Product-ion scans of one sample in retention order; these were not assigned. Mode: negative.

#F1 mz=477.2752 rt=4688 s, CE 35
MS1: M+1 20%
279.2422 ... 999

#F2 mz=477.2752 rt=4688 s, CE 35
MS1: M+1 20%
280.2759 ... 999 | 279.3944 ... 426 | 215.0831 ... 27

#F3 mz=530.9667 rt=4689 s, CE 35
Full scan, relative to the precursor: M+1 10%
513.3589 ... 344 | 512.3279 ... 946 | 497.3126 ... 332 | 494.4657 ... 332 | 487.2230 ... 502 | 486.3716 ... 182 | 484.8018 ... 195 | 467.2799 ... 259 | 444.3096 ... 241 | 425.5042 ... 204 |
389.1251 ... 192 | 380.9999 ... 184 | 331.1039 ... 666 | 327.3954 ... 242 | 319.1038 ... 173 | 316.7881 ... 173 | 291.8503 ... 173 | 281.0807 ... 999 | 268.9931 ... 471 | 255.2289 ... 344 |
221.8724 ... 174 | 168.9396 ... 524

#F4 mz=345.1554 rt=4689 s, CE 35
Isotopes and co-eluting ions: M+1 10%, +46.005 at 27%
328.2032 ... 25 | 327.2596 ... 864 | 326.1673 ... 243 | 314.7301 ... 35 | 311.0606 ... 29 | 302.0163 ... 63 | 301.1607 ... 178 | 299.1913 ... 59 | 285.3088 ... 37 | 284.2579 ... 27 |
283.2854 ... 108 | 280.8376 ... 84 | 257.2095 ... 39 | 255.2284 ... 66 | 253.1127 ... 39 | 217.2517 ... 40 | 184.8960 ... 33 | 183.1046 ... 999 | 181.0536 ... 24 | 170.8099 ... 32 |
161.0273 ... 371 | 143.0929 ... 57

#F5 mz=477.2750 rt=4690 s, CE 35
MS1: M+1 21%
280.2591 ... 999 | 279.2823 ... 336

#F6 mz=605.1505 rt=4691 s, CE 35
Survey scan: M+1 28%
563.2562 ... 696 | 545.1906 ... 339 | 473.1624 ... 362 | 455.2056 ... 24 | 443.2088 ... 65 | 311.0674 ... 58 | 269.9814 ... 22 | 269.0540 ... 999

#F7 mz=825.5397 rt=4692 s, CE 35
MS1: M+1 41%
779.3412 ... 26 | 765.4449 ... 999

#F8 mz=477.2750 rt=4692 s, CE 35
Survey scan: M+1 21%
461.3910 ... 23 | 416.9664 ... 23 | 405.2461 ... 26 | 391.4175 ... 22 | 280.2377 ... 999 | 279.2307 ... 840 | 215.1588 ... 33

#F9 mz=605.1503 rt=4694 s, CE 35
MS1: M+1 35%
563.2110 ... 816 | 545.2299 ... 380 | 473.1914 ... 394 | 455.1134 ... 32 | 443.1971 ... 38 | 311.0689 ... 50 | 269.0695 ... 999

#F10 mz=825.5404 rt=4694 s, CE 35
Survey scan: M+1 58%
779.5882 ... 41 | 765.4393 ... 999

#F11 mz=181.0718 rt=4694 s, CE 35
162.9731 ... 999 | 161.0363 ... 84 | 149.0131 ... 75 | 143.0294 ... 113 | 137.0292 ... 22 | 130.9827 ... 146 | 118.9141 ... 325 | 114.9883 ... 33 | 113.0561 ... 124 | 100.9349 ... 390 |
88.9979 ... 254 | 86.9310 ... 22 | 84.9418 ... 43 | 72.9996 ... 25 | 71.0290 ... 59 | 58.9668 ... 27

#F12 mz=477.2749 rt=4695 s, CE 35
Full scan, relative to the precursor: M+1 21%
461.1357 ... 37 | 435.2754 ... 30 | 281.2410 ... 999 | 280.2960 ... 719 | 279.2280 ... 643

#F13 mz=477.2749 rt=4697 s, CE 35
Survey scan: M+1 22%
461.4669 ... 32 | 281.3023 ... 999 | 280.2867 ... 685 | 279.2999 ... 662 | 215.0690 ... 21

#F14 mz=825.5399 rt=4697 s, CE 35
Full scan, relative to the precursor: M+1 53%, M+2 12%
779.5540 ... 25 | 765.4202 ... 999

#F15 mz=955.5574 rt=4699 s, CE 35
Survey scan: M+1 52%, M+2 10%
939.2587 ... 218 | 938.6138 ... 407 | 937.4048 ... 146 | 913.4329 ... 321 | 911.7526 ... 192 | 899.7958 ... 650 | 898.8752 ... 345 | 895.7844 ... 360 | 894.7549 ... 380 | 893.2070 ... 301 |
857.1674 ... 484 | 837.5325 ... 737 | 835.4354 ... 999 | 725.6828 ... 219 | 701.7510 ... 730 | 700.4045 ... 247 | 637.4610 ... 219 | 628.9426 ... 190 | 613.6938 ... 278 | 599.5410 ... 509 |
455.2465 ... 278 | 279.0243 ... 277

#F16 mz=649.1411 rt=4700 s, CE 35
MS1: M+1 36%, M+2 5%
631.4134 ... 36 | 613.1327 ... 28 | 611.1645 ... 21 | 608.8728 ... 23 | 605.1888 ... 999 | 603.2062 ... 72 | 589.0545 ... 22 | 587.0555 ... 41 | 585.4344 ... 38 | 580.2745 ... 25 |
575.2275 ... 24 | 565.2266 ... 31 | 561.4485 ... 23 | 533.0633 ... 24 | 524.6733 ... 23 | 461.4509 ... 21

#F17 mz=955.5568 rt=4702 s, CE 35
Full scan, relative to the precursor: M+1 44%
943.6787 ... 176 | 939.1088 ... 799 | 937.2504 ... 296 | 934.9221 ... 756 | 905.6153 ... 224 | 898.3718 ... 212 | 867.3096 ... 655 | 859.4462 ... 260 | 857.5693 ... 260 | 853.1424 ... 299 |
837.7673 ... 272 | 837.1447 ... 201 | 827.3626 ... 386 | 793.4113 ... 174 | 789.3234 ... 213 | 700.6391 ... 393 | 653.3599 ... 209 | 609.4608 ... 480 | 604.7935 ... 999 | 541.1049 ... 210 |
477.3033 ... 177 | 375.0593 ... 236

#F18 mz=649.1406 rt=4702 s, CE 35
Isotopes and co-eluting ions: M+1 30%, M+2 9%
630.6121 ... 40 | 605.1374 ... 999 | 603.4365 ... 37 | 602.5557 ... 20 | 601.4282 ... 32 | 591.3104 ... 25 | 589.1125 ... 46 | 587.9344 ... 49 | 561.1292 ... 49 | 477.2915 ... 22

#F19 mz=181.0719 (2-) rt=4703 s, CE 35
162.9949 ... 999 | 161.0275 ... 71 | 148.9471 ... 89 | 143.0327 ... 97 | 131.0141 ... 144 | 118.8459 ... 387 | 115.0235 ... 35 | 113.0600 ... 135 | 101.0238 ... 411 | 88.9439 ... 277 |
86.9809 ... 22 | 84.9830 ... 39 | 73.0321 ... 29 | 71.0024 ... 50 | 59.0566 ... 46

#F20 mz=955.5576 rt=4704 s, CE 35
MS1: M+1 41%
948.1796 ... 83 | 938.4221 ... 220 | 937.6799 ... 566 | 923.4914 ... 454 | 911.3196 ... 90 | 895.4570 ... 604 | 894.8383 ... 180 | 867.2241 ... 403 | 863.1812 ... 188 | 851.1354 ... 373 |
837.3480 ... 999 | 835.2104 ... 356 | 833.1237 ... 185 | 831.3087 ... 82 | 708.0677 ... 76 | 700.3437 ... 196 | 631.3881 ... 334 | 544.8430 ... 431

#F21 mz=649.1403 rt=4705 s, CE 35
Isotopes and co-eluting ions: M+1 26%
630.8979 ... 48 | 605.3049 ... 999 | 603.3063 ... 73 | 602.3400 ... 28 | 595.1184 ... 22 | 589.3212 ... 128 | 588.1825 ... 22 | 587.2884 ... 25 | 586.3604 ... 24 | 585.4648 ... 37 |
584.6971 ... 21 | 581.3009 ... 35 | 563.0160 ... 37 | 368.0210 ... 20 | 341.1392 ... 20 | 309.0104 ... 23 | 300.2350 ... 22 | 234.0770 ... 23

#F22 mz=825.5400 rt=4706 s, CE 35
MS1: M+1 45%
808.0748 ... 59 | 779.9874 ... 34 | 767.0974 ... 21 | 766.3470 ... 999 | 763.0977 ... 56 | 279.2284 ... 33

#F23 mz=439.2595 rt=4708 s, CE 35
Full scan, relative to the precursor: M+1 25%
421.3182 ... 42 | 395.1750 ... 35 | 241.1755 ... 999

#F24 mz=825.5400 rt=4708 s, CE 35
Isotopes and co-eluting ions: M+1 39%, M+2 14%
789.3422 ... 27 | 780.1088 ... 29 | 766.4791 ... 999 | 765.3093 ... 40

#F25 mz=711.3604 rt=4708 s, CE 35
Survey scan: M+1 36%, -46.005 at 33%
693.5666 ... 54 | 692.7760 ... 48 | 691.8685 ... 42 | 677.4256 ... 32 | 675.2053 ... 58 | 666.9739 ... 42 | 665.3298 ... 999 | 647.4158 ... 824 | 621.4771 ... 54 | 607.5715 ... 42 |
595.3843 ... 34 | 569.1416 ... 31 | 503.4302 ... 36 | 479.2060 ... 35 | 448.2238 ... 51 | 447.2486 ... 96 | 429.1729 ... 34 | 367.3848 ... 34 | 281.1081 ... 52 | 280.3335 ... 508 |
279.2058 ... 512 | 250.9514 ... 45

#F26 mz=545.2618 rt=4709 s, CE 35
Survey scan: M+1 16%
513.2202 ... 21 | 501.3334 ... 38 | 499.4065 ... 51 | 485.4731 ... 28 | 481.0833 ... 136 | 477.2802 ... 999 | 476.6510 ... 84 | 381.0855 ... 20 | 279.3050 ... 26 | 269.1421 ... 45

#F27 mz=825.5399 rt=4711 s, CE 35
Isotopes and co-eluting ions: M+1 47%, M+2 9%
782.5112 ... 20 | 766.4606 ... 999 | 765.3560 ... 86

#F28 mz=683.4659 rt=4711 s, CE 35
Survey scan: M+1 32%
665.4524 ... 64 | 651.1467 ... 40 | 647.6562 ... 71 | 639.0991 ... 111 | 637.4863 ... 50 | 624.9764 ... 63 | 620.4090 ... 42 | 574.6662 ... 58 | 537.3565 ... 29 | 489.3489 ... 34 |
487.4525 ... 37 | 482.8929 ... 50 | 464.4223 ... 38 | 445.5444 ... 32 | 429.3011 ... 42 | 423.2303 ... 197 | 303.2039 ... 35 | 282.1729 ... 35 | 277.3407 ... 999 | 273.2721 ... 62 |
255.2688 ... 450 | 253.2483 ... 190

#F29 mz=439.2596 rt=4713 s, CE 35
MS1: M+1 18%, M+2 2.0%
241.1880 ... 999 | 197.0215 ... 22

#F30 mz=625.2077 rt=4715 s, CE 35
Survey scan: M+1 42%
607.4872 ... 28 | 581.3583 ... 20 | 579.2559 ... 50 | 487.1814 ... 999

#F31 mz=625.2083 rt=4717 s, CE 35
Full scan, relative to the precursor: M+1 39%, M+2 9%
487.2440 ... 999

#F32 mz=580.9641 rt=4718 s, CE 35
562.9969 ... 369 | 561.0359 ... 145 | 545.5269 ... 243 | 544.1985 ... 285 | 522.8700 ... 159 | 521.5992 ... 148 | 517.6275 ... 187 | 512.9818 ... 196 | 505.1448 ... 169 | 479.1454 ... 258 |
467.2692 ... 286 | 411.2359 ... 451 | 405.4380 ... 174 | 381.0967 ... 918 | 370.1237 ... 187 | 331.1158 ... 999 | 328.0630 ... 183 | 319.1481 ... 493 | 285.1501 ... 278 | 281.1749 ... 974 |
269.1382 ... 250 | 221.8947 ... 288

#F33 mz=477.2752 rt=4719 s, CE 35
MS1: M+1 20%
279.2314 ... 999

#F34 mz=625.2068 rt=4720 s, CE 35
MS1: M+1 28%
487.2264 ... 999 | 313.2116 ... 23

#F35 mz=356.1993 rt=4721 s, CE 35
341.0992 ... 386 | 340.1741 ... 67 | 338.2468 ... 999 | 337.1809 ... 143 | 328.2649 ... 291 | 312.2603 ... 158 | 299.2050 ... 59 | 281.0379 ... 60 | 273.2363 ... 254 | 242.2516 ... 55 |
241.1500 ... 73 | 220.1403 ... 180 | 219.2396 ... 181 | 215.0336 ... 209 | 214.0112 ... 884 | 205.1323 ... 265 | 199.1469 ... 67 | 188.0824 ... 281 | 167.2101 ... 136 | 135.9333 ... 54 |
134.9926 ... 105 | 109.0885 ... 53

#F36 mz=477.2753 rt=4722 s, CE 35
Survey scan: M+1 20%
461.4320 ... 21 | 279.2771 ... 999

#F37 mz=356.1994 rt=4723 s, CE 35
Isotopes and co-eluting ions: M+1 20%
341.2973 ... 159 | 340.3373 ... 69 | 339.1919 ... 94 | 338.2364 ... 999 | 328.2973 ... 375 | 312.1693 ... 83 | 299.2337 ... 124 | 281.0482 ... 56 | 273.2114 ... 68 | 271.2711 ... 49 |
243.1486 ... 42 | 220.1540 ... 140 | 219.2350 ... 48 | 215.2028 ... 61 | 214.1315 ... 470 | 213.1013 ... 168 | 205.1152 ... 195 | 201.8339 ... 56 | 188.1715 ... 176 | 165.1440 ... 60 |
136.0508 ... 53 | 135.0724 ... 46

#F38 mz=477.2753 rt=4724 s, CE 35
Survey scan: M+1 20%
460.3595 ... 29 | 459.2369 ... 25 | 280.3424 ... 999 | 279.2501 ... 359 | 215.1175 ... 21

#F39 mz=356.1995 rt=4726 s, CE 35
341.1744 ... 225 | 339.9925 ... 105 | 338.3124 ... 999 | 337.1376 ... 148 | 328.3280 ... 487 | 312.3242 ... 196 | 297.1580 ... 73 | 293.9823 ... 63 | 273.1104 ... 77 | 271.0657 ... 48 |
242.0392 ... 38 | 215.1934 ... 121 | 214.1391 ... 478 | 213.1507 ... 227 | 205.1534 ... 343 | 202.1754 ... 58 | 189.2106 ... 67 | 188.2052 ... 249 | 183.0614 ... 30 | 176.0753 ... 105 |
167.1431 ... 67 | 135.0173 ... 100

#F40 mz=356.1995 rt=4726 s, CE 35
339.2773 ... 999 | 329.3735 ... 74 | 255.2105 ... 21 | 215.1630 ... 45 | 203.1886 ... 26 | 134.9725 ... 32

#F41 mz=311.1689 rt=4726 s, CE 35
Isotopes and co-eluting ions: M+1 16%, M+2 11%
295.9644 ... 23 | 293.2539 ... 266 | 268.1205 ... 30 | 267.1915 ... 187 | 265.0092 ... 31 | 251.2086 ... 33 | 249.2519 ... 65 | 247.1022 ... 43 | 239.9472 ... 28 | 239.1382 ... 45 |
225.9239 ... 25 | 198.0555 ... 61 | 197.0627 ... 30 | 184.0562 ... 90 | 183.0261 ... 999 | 169.9050 ... 26

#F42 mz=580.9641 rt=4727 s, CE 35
563.3083 ... 325 | 562.3915 ... 998 | 553.8006 ... 251 | 546.3438 ... 181 | 545.5449 ... 343 | 542.4235 ... 157 | 537.5587 ... 254 | 536.4218 ... 156 | 535.2258 ... 407 | 534.3689 ... 399 |
526.0107 ... 206 | 521.4552 ... 217 | 517.0475 ... 353 | 515.6049 ... 248 | 493.6650 ... 321 | 435.3499 ... 182 | 404.8237 ... 192 | 381.1627 ... 999 | 331.1689 ... 525 | 291.2515 ... 175 |
281.0958 ... 745 | 169.0074 ... 187

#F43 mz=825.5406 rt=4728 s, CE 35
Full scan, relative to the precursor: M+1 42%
781.3838 ... 24 | 779.1984 ... 47 | 765.3500 ... 999

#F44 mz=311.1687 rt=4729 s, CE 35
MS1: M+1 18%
293.2545 ... 305 | 275.1649 ... 21 | 267.2664 ... 168 | 265.1800 ... 22 | 249.2719 ... 33 | 247.2772 ... 45 | 240.1640 ... 44 | 239.1926 ... 33 | 226.0319 ... 22 | 220.9890 ... 22 |
197.9161 ... 35 | 197.0967 ... 69 | 184.0643 ... 131 | 182.9838 ... 999 | 169.9452 ... 39

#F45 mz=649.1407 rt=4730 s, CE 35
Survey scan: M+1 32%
631.3621 ... 172 | 609.2921 ... 50 | 607.6870 ... 88 | 606.8895 ... 217 | 606.1080 ... 999 | 604.8120 ... 253 | 603.8867 ... 235 | 590.6074 ... 92 | 582.5018 ... 185 | 567.9419 ... 53 |
565.2940 ... 74 | 554.4293 ... 72 | 547.7337 ... 66 | 532.3087 ... 56 | 505.6047 ... 210 | 479.5428 ... 66 | 457.5409 ... 72 | 455.2130 ... 131 | 418.9562 ... 92 | 387.4024 ... 60 |
282.6862 ... 44 | 243.2819 ... 132

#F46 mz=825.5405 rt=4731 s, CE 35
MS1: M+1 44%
765.3823 ... 999 | 764.7817 ... 60

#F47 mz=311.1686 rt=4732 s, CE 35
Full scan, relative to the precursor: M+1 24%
293.2785 ... 218 | 268.2253 ... 30 | 267.2437 ... 178 | 265.2684 ... 40 | 253.1775 ... 39 | 249.2279 ... 38 | 247.3101 ... 77 | 240.1726 ... 28 | 239.2810 ... 25 | 227.1692 ... 23 |
198.0328 ... 32 | 197.0656 ... 113 | 184.0451 ... 147 | 182.9555 ... 999 | 170.1120 ... 52

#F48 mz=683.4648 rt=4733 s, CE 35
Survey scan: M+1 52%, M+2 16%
683.4620 ... 161 | 665.4539 ... 876 | 639.9411 ... 232 | 639.0045 ... 234 | 637.1719 ... 999 | 627.8060 ... 249 | 623.2785 ... 173 | 579.3687 ... 243 | 567.1959 ... 241 | 541.2328 ... 289 |
505.2850 ... 159 | 475.5347 ... 260 | 429.1888 ... 140 | 423.1130 ... 329 | 421.3134 ... 191 | 388.1095 ... 201 | 381.3215 ... 142 | 373.2869 ... 201 | 351.0194 ... 518 | 279.2637 ... 554 |
259.0992 ... 185 | 253.2414 ... 681

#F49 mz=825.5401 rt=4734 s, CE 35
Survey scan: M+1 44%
765.3725 ... 999

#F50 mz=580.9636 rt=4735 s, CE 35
569.2546 ... 204 | 563.8289 ... 209 | 563.1029 ... 173 | 537.2518 ... 518 | 535.4615 ... 138 | 534.0511 ... 164 | 523.4334 ... 140 | 521.1333 ... 288 | 519.6943 ... 290 | 493.7473 ... 208 |
492.2962 ... 150 | 438.4015 ... 245 | 433.2443 ... 145 | 430.9624 ... 462 | 391.2191 ... 177 | 381.1633 ... 999 | 331.0611 ... 402 | 281.0949 ... 741 | 273.0698 ... 151 | 269.1553 ... 260 |
267.8039 ... 182 | 219.1566 ... 324

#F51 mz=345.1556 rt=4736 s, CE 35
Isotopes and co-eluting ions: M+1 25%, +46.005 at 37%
330.1844 ... 68 | 329.3483 ... 64 | 327.2372 ... 597 | 326.2247 ... 193 | 315.1143 ... 63 | 301.0047 ... 338 | 286.0738 ... 101 | 285.2979 ... 46 | 283.3290 ... 64 | 280.9558 ... 115 |
273.1935 ... 144 | 271.2618 ... 85 | 260.8595 ... 41 | 257.0537 ... 39 | 241.0531 ... 51 | 226.7977 ... 48 | 193.0974 ... 32 | 183.1155 ... 999 | 160.9943 ... 566 | 147.0829 ... 74 |
142.9320 ... 38 | 101.0538 ... 83

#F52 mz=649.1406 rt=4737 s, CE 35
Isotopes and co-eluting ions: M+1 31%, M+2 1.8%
620.4982 ... 24 | 613.6135 ... 32 | 612.3879 ... 31 | 605.2637 ... 999 | 604.4066 ... 28 | 589.2103 ... 26 | 586.7454 ... 30 | 549.4175 ... 28 | 465.7833 ... 20 | 355.3410 ... 21

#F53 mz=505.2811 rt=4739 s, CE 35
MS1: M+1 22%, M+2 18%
487.2836 ... 45 | 470.1524 ... 57 | 469.2344 ... 85 | 461.4222 ... 45 | 459.0788 ... 39 | 431.3421 ... 999 | 419.2271 ... 36 | 415.9097 ... 24 | 413.3813 ... 610 | 279.1083 ... 25 |
277.2040 ... 29 | 275.0955 ... 20 | 215.1716 ... 23 | 145.1148 ... 55

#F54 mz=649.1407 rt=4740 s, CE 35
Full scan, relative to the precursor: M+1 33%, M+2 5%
631.4002 ... 30 | 630.2313 ... 45 | 607.4459 ... 26 | 605.2066 ... 999 | 591.2374 ... 34 | 589.6140 ... 27 | 588.7888 ... 41 | 561.5336 ... 33 | 501.5895 ... 26 | 497.4648 ... 39 |
463.3621 ... 40 | 279.3327 ... 28 | 229.1411 ... 34

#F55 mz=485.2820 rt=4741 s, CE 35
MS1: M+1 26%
471.3668 ... 231 | 470.3136 ... 924 | 469.2693 ... 999 | 467.1461 ... 191 | 455.2692 ... 105 | 449.3293 ... 157 | 441.5091 ... 35 | 431.2737 ... 30 | 430.4245 ... 83 | 429.1692 ... 307 |
428.2821 ... 314 | 427.2695 ... 74 | 425.2195 ... 74 | 422.4718 ... 189 | 421.4050 ... 675 | 413.1889 ... 62 | 372.1772 ... 39 | 281.0046 ... 80 | 280.2231 ... 663 | 265.1395 ... 30 |
257.2830 ... 83 | 255.2926 ... 134

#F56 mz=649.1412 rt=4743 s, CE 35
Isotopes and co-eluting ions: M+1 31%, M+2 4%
631.6276 ... 40 | 613.9250 ... 61 | 612.6717 ... 47 | 605.2100 ... 999 | 603.7750 ... 49 | 602.8096 ... 22 | 589.3125 ... 40 | 565.2352 ... 28 | 506.2324 ... 26 | 436.2632 ... 21 |
389.2009 ... 21 | 354.1995 ... 28

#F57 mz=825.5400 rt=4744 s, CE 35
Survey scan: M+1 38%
809.2169 ... 45 | 790.5616 ... 40 | 782.2251 ... 33 | 780.1620 ... 70 | 766.4626 ... 999 | 765.7980 ... 186 | 763.2507 ... 34

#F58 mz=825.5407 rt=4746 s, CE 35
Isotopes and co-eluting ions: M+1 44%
766.4329 ... 999 | 765.3762 ... 112

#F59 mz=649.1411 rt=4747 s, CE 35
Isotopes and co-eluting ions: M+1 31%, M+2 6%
644.9172 ... 33 | 635.8231 ... 28 | 632.1230 ... 74 | 619.7230 ... 47 | 618.3669 ... 26 | 614.4144 ... 33 | 608.2849 ... 29 | 606.8395 ... 28 | 606.1564 ... 999 | 603.8789 ... 56 |
603.1934 ... 109 | 589.3513 ... 246 | 588.2292 ... 58 | 587.4663 ... 43 | 563.6587 ... 163 | 526.2901 ... 45 | 512.5641 ... 67 | 505.4108 ... 23 | 504.5516 ... 24 | 431.0704 ... 59 |
384.2234 ... 42 | 275.3313 ... 26

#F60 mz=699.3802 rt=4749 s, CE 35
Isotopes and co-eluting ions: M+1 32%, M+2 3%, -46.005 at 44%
681.4239 ... 37 | 663.2313 ... 22 | 654.8387 ... 21 | 653.1529 ... 999 | 581.2061 ... 22 | 577.1339 ... 20 | 541.5388 ... 23 | 415.2311 ... 26 | 397.3491 ... 67

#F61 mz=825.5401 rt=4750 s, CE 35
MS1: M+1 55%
788.1275 ... 22 | 780.5318 ... 43 | 766.5228 ... 999 | 765.8205 ... 284 | 279.2740 ... 35

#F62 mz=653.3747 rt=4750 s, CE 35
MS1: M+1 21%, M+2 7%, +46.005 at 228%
635.2715 ... 29 | 607.9496 ... 22 | 509.1585 ... 49 | 415.2104 ... 343 | 397.2230 ... 999 | 305.1138 ... 42 | 287.1777 ... 70 | 255.1761 ... 25 | 253.1221 ... 22 | 235.1861 ... 56

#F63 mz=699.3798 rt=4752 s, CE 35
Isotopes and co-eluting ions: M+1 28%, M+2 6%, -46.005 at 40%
653.2418 ... 999 | 397.1392 ... 69

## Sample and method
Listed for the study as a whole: Petroselinum crispum, blank sample
Acquired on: LTQ-FT (Thermo Fisher Scientific)
Run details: cultivar: Paramount; organism: Petroselinum crispum; treatment: greenhouse grown, 15N labeled; tissue: shoot
Study: LC-MS analysis of parsley
